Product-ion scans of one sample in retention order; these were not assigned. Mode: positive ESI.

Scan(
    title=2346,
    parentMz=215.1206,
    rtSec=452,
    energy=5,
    MZ=[213.1717, 198.1200, 189.8779, 188.0766, 184.0933, 180.9735, 179.9619, 155.8829, 154.8510, 137.9918, 121.1292, 94.0555, 93.9919, 84.9518],
    I=[10, 13, 12, 12, 14, 11, 14, 26, 14, 12, 100, 14, 16, 16]
)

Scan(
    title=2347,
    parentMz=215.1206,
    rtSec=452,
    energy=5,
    MZ=[215.1227, 202.8179, 194.0322, 147.0204, 116.9025],
    I=[38, 38, 44, 38, 100]
)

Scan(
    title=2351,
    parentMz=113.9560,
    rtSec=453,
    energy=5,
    MZ=[110.0059, 97.9042, 96.9551, 92.0064, 87.9395, 72.9283, 62.9901, 58.9639, 51.9546],
    I=[26, 25, 16, 100, 25, 20, 24, 38, 24]
)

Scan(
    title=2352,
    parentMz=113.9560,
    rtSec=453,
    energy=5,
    MZ=[112.3861, 111.6506, 92.2692, 72.9283, 56.5943, 53.3016, 52.8825, 50.0551],
    I=[20, 14, 8, 14, 14, 7, 14, 100]
)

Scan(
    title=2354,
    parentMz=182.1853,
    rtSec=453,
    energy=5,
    MZ=[182.1833, 179.1284, 172.7964, 151.9447, 137.9511, 131.9715, 120.9739, 109.9565, 92.9902, 87.0868, 59.9390, 54.0284],
    I=[100, 31, 22, 12, 12, 32, 21, 98, 23, 36, 13, 15]
)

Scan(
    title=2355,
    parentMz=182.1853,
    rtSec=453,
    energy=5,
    MZ=[182.1855, 149.9021, 140.9120, 112.9626],
    I=[100, 55, 67, 56]
)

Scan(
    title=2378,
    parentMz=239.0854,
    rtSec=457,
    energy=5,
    MZ=[239.0862, 215.2118, 208.9454, 169.0815, 128.9924, 108.9810, 87.9397, 81.0834, 57.9157],
    I=[19, 15, 100, 11, 21, 17, 23, 11, 26]
)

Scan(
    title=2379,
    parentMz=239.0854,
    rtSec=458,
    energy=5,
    MZ=[220.9223, 139.1751, 131.1663, 90.0343, 71.0612, 51.0231],
    I=[69, 74, 54, 63, 100, 86]
)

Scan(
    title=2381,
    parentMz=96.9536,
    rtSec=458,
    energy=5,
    MZ=[94.1233, 86.9335, 82.0473, 69.9450, 59.9742, 51.9833],
    I=[56, 41, 30, 25, 63, 100]
)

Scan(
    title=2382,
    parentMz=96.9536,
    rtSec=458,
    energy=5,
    MZ=[65.8801],
    I=[100]
)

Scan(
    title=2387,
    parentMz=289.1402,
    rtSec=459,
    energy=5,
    MZ=[280.9952, 274.0104, 265.2124, 262.9572, 250.8518, 249.2296, 236.9762, 228.2392, 219.9419, 145.0162, 135.1663, 74.9562, 64.0457, 53.9972],
    I=[59, 95, 78, 97, 62, 76, 100, 76, 59, 81, 70, 72, 62, 59]
)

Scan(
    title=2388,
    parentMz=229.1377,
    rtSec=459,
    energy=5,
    MZ=[229.1388, 192.0863, 174.9084, 118.9131, 56.0693],
    I=[100, 74, 80, 43, 65]
)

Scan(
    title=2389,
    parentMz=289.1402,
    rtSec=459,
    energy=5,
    MZ=[289.1377, 274.7035, 274.3009, 273.2902, 272.7831, 272.1219, 271.1508, 261.9076, 239.1363, 213.0732, 149.0339, 129.0162, 101.0527, 79.0012],
    I=[25, 27, 39, 100, 45, 30, 39, 21, 19, 19, 21, 22, 27, 41]
)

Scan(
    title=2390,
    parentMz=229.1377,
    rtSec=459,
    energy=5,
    MZ=[215.2606, 208.9046],
    I=[44, 100]
)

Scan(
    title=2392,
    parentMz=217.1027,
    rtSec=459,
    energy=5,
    MZ=[217.1033, 190.8383, 190.0170, 186.1134, 163.8877, 162.8903, 160.0179, 158.9739, 152.9469, 134.0988, 77.0186, 76.0024, 59.0563],
    I=[100, 21, 37, 57, 12, 19, 23, 12, 15, 14, 11, 14, 34]
)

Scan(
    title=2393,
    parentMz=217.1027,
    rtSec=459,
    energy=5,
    MZ=[217.0996, 179.8139, 173.0733, 164.1938, 155.0077, 141.0017, 131.9391, 84.1149, 83.0461, 63.9111],
    I=[76, 57, 100, 43, 41, 48, 41, 35, 43, 83]
)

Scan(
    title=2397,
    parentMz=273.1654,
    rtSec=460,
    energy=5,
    MZ=[273.1655, 251.2800, 243.0123, 238.0703, 221.2633, 217.1525, 215.8621, 194.0736, 186.1136, 173.8284, 165.0766, 120.8851, 118.8391, 75.0035],
    I=[100, 2, 1, 1, 1, 3, 3, 1, 2, 2, 1, 1, 2, 2]
)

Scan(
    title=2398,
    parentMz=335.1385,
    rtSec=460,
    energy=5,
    MZ=[335.1352, 296.7523, 293.1299, 284.8795, 284.2289, 279.1855, 262.0234, 229.0667, 226.1822, 225.0704, 205.2182, 193.0042, 171.0271, 140.9829],
    I=[45, 53, 85, 34, 53, 47, 32, 32, 79, 60, 32, 100, 47, 98]
)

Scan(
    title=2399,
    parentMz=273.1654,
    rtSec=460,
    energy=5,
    MZ=[273.1647, 264.1065, 260.0025, 256.0421, 254.9771, 229.1167, 157.8930, 92.9438, 87.0795],
    I=[100, 1, 1, 1, 1, 1, 1, 1, 1]
)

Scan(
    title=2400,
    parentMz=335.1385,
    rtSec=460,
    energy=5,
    MZ=[335.1374, 305.0762, 290.1309, 289.1354, 265.8799, 239.9223, 173.0386],
    I=[47, 19, 63, 62, 100, 21, 17]
)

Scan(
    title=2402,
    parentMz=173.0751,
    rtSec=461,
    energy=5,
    MZ=[173.0757, 156.0671, 155.0656, 149.0535, 147.9924, 131.9218, 116.9263, 103.9308, 103.8529, 89.0145, 72.0370, 56.0701],
    I=[100, 11, 62, 17, 19, 16, 43, 35, 11, 18, 18, 14]
)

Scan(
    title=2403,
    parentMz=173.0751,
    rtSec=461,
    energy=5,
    MZ=[173.0752, 155.0633, 134.9338, 131.9598, 126.9638, 111.0395, 105.1074, 100.9245],
    I=[100, 44, 38, 16, 18, 19, 46, 15]
)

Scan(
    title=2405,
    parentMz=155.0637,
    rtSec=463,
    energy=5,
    MZ=[150.8290, 113.9560, 111.9790, 111.0359, 101.9793, 99.0297, 92.9531],
    I=[22, 40, 48, 100, 19, 21, 23]
)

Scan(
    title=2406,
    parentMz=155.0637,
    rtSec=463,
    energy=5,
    MZ=[155.0634, 115.9620, 113.9570, 111.0369, 92.1083],
    I=[100, 20, 15, 38, 45]
)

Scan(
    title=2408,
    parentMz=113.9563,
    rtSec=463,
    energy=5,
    MZ=[113.9559, 100.9500, 98.9554, 97.9399],
    I=[52, 100, 52, 55]
)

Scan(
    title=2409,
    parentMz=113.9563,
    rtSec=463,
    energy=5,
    MZ=[113.9574, 101.0047],
    I=[40, 100]
)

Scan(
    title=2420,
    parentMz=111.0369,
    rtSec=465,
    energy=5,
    MZ=[106.9650, 101.9738, 99.0556, 88.9081, 79.0381, 78.0118, 75.1105],
    I=[84, 34, 73, 33, 29, 35, 100]
)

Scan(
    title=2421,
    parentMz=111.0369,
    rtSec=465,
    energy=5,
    MZ=[105.2618, 92.0853, 71.3855, 70.9341, 67.4986],
    I=[58, 100, 54, 45, 79]
)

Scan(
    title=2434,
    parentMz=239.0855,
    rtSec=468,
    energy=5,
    MZ=[239.0851, 198.9323, 196.9188, 189.2264, 189.0340, 184.8124, 125.9990, 116.1455, 104.0392, 67.9547, 66.0537, 62.9155, 57.9061, 52.9011],
    I=[100, 35, 21, 24, 19, 20, 37, 25, 64, 52, 41, 19, 20, 23]
)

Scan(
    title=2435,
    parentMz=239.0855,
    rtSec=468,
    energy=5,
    MZ=[239.0859, 212.9181, 207.1125, 191.9012, 162.1017, 151.9026, 108.9687, 92.9296],
    I=[100, 2, 3, 3, 8, 8, 4, 3]
)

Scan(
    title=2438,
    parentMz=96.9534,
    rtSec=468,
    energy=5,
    MZ=[87.4641, 81.2699, 76.8459, 71.3918, 68.7148, 64.2810, 64.0507, 58.6375, 55.1406, 53.5516, 53.4823, 53.1303],
    I=[100, 30, 92, 63, 30, 33, 28, 30, 23, 56, 34, 39]
)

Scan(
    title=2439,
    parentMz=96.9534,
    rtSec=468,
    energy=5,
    MZ=[94.7138, 69.1730, 65.5698, 61.5385],
    I=[100, 47, 56, 91]
)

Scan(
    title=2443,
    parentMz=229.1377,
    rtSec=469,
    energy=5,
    MZ=[229.1385, 226.8701, 214.1153, 204.8588, 192.7939, 188.0587, 180.7884, 167.9566, 140.9322, 127.8489, 101.8533, 93.0914, 60.0560, 58.0205],
    I=[100, 21, 5, 3, 6, 5, 4, 5, 7, 15, 7, 5, 11, 10]
)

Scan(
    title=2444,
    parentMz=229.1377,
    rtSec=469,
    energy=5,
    MZ=[229.1370, 218.2564, 213.2068, 196.0668, 195.1725, 191.1088, 190.9110, 188.9025, 181.8759, 171.1029, 156.8805, 143.0281],
    I=[100, 10, 4, 7, 3, 3, 4, 4, 3, 4, 3, 3]
)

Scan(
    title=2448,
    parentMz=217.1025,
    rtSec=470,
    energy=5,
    MZ=[217.1014, 199.0902, 156.9473, 155.0666, 142.0051, 123.1267, 96.0606, 86.8900, 83.0409],
    I=[85, 34, 43, 100, 21, 16, 22, 35, 35]
)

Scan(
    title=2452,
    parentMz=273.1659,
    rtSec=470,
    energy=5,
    MZ=[273.1633, 268.7767, 266.0138, 253.9726, 227.2029, 226.0986, 219.8221, 179.9822, 107.0206, 90.1165, 78.9031, 69.9194, 56.9005, 51.0806],
    I=[100, 9, 7, 22, 12, 14, 11, 21, 12, 17, 8, 10, 13, 8]
)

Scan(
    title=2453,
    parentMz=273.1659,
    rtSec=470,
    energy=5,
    MZ=[273.1658, 253.0779, 251.0168, 239.1755, 222.8769, 177.8892, 91.0002, 86.9479, 55.9418],
    I=[100, 8, 5, 7, 5, 11, 7, 6, 13]
)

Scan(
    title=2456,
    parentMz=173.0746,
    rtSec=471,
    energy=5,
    MZ=[173.0771, 167.9051, 147.1441, 131.9962, 128.0426, 117.0163, 115.8536, 114.9646, 112.0405, 111.0349, 96.1058],
    I=[48, 47, 94, 58, 42, 100, 89, 42, 56, 58, 36]
)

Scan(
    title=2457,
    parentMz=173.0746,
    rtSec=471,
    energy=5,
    MZ=[173.0779, 173.0715, 155.0644, 133.9317, 118.9929, 113.9447, 112.9477, 111.0373, 110.9782],
    I=[100, 27, 17, 16, 9, 21, 18, 12, 31]
)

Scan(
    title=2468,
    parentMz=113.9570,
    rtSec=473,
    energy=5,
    MZ=[105.0894, 74.0788, 64.0901],
    I=[21, 29, 100]
)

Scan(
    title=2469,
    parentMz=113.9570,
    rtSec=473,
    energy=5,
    MZ=[113.9555, 79.9570, 60.9006],
    I=[34, 35, 100]
)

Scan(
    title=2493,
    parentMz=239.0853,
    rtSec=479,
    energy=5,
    MZ=[239.0863, 213.8931, 200.8614, 198.2145, 166.8589],
    I=[89, 35, 29, 30, 100]
)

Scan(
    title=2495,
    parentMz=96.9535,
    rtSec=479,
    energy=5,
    MZ=[96.9500, 95.0416, 92.5386, 85.6297, 83.7875, 80.6692, 66.3108, 61.8389, 61.6952],
    I=[34, 54, 98, 36, 39, 27, 27, 37, 100]
)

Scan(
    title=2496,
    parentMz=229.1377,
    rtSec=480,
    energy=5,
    MZ=[229.1389, 211.0799, 199.9021, 178.0071, 173.0581, 152.9143, 152.9064, 134.8973, 128.0510, 128.0184],
    I=[100, 19, 11, 9, 10, 8, 12, 20, 14, 8]
)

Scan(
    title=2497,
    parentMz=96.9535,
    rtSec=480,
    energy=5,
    MZ=[91.7208],
    I=[100]
)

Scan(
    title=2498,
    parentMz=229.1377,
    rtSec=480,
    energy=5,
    MZ=[229.1360, 190.9166, 187.9954, 172.9319, 160.0473, 130.9724],
    I=[100, 24, 12, 8, 16, 12]
)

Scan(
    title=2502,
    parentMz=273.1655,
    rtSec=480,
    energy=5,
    MZ=[273.1647, 270.9891, 270.2152, 256.0817, 249.7852, 217.0962, 201.8878, 153.1019, 152.0148, 131.0261, 59.9261],
    I=[100, 14, 30, 38, 20, 19, 22, 46, 16, 25, 39]
)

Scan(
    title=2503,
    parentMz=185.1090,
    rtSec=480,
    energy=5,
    MZ=[185.1087, 167.1163, 154.9787, 145.9727, 144.9800, 128.9218, 118.9901],
    I=[100, 17, 17, 21, 18, 20, 17]
)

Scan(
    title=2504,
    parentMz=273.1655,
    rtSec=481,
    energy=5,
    MZ=[273.1656, 268.2473, 256.9906, 231.0947, 215.1202, 202.0398, 173.8673],
    I=[100, 27, 8, 7, 11, 11, 8]
)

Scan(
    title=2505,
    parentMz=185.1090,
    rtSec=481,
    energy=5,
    MZ=[185.1105],
    I=[100]
)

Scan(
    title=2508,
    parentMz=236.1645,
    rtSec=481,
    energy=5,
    MZ=[229.2175, 227.1290, 218.7896, 192.8820, 187.1154, 183.8730, 166.8936, 136.9828, 123.0316, 121.9182, 118.0684, 109.9362, 99.9653, 86.8682],
    I=[16, 17, 41, 16, 39, 100, 24, 32, 67, 29, 31, 21, 34, 89]
)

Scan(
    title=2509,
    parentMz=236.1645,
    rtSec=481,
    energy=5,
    MZ=[218.9252, 197.0430, 195.9054, 176.9628, 167.0997, 129.9626, 103.1203, 82.8823],
    I=[40, 27, 79, 90, 31, 54, 32, 100]
)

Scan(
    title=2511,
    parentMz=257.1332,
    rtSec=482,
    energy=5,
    MZ=[257.1319, 247.9628, 240.8035, 239.9609, 232.9363, 226.2652, 218.1693, 213.2654, 185.9109, 182.0969, 168.1780, 166.9671, 133.0518, 96.0372],
    I=[100, 52, 27, 35, 47, 23, 28, 27, 78, 24, 29, 60, 38, 24]
)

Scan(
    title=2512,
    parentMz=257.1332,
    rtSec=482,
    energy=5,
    MZ=[257.1345, 252.0431, 218.8217, 181.0701, 180.0880, 171.8503, 165.1417, 157.8237],
    I=[100, 22, 36, 17, 27, 17, 17, 23]
)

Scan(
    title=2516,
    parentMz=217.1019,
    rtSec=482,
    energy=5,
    MZ=[217.1004, 208.9580, 201.2144, 196.0273, 189.0496, 144.8136, 141.9035, 137.9091, 120.0790, 113.0533, 95.8992, 78.8721, 58.0284, 56.0568],
    I=[41, 57, 31, 49, 100, 40, 56, 34, 34, 88, 51, 47, 57, 41]
)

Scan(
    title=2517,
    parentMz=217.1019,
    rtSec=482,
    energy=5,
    MZ=[184.1057, 175.0462, 136.9122, 119.0417, 111.8825, 70.0062, 59.0226],
    I=[100, 50, 35, 60, 33, 29, 36]
)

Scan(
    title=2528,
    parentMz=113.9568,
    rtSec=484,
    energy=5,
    MZ=[103.9442, 97.9248, 87.9877, 78.8750, 74.9922],
    I=[33, 70, 100, 37, 44]
)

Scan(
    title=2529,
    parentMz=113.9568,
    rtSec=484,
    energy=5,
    MZ=[113.9556, 60.5701, 51.1817],
    I=[100, 91, 67]
)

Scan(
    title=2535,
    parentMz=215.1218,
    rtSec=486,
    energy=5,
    MZ=[215.1227, 200.8858, 200.1308, 192.1571, 188.0780, 175.1277, 170.9344, 169.0141, 155.0652, 154.0028, 140.9092, 112.8897, 86.8879],
    I=[58, 32, 65, 30, 35, 70, 56, 26, 50, 100, 53, 36, 23]
)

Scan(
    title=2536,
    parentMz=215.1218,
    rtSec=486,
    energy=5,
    MZ=[215.1222, 173.0741, 111.0366],
    I=[100, 22, 24]
)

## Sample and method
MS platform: Waters SYNAPT G2-S
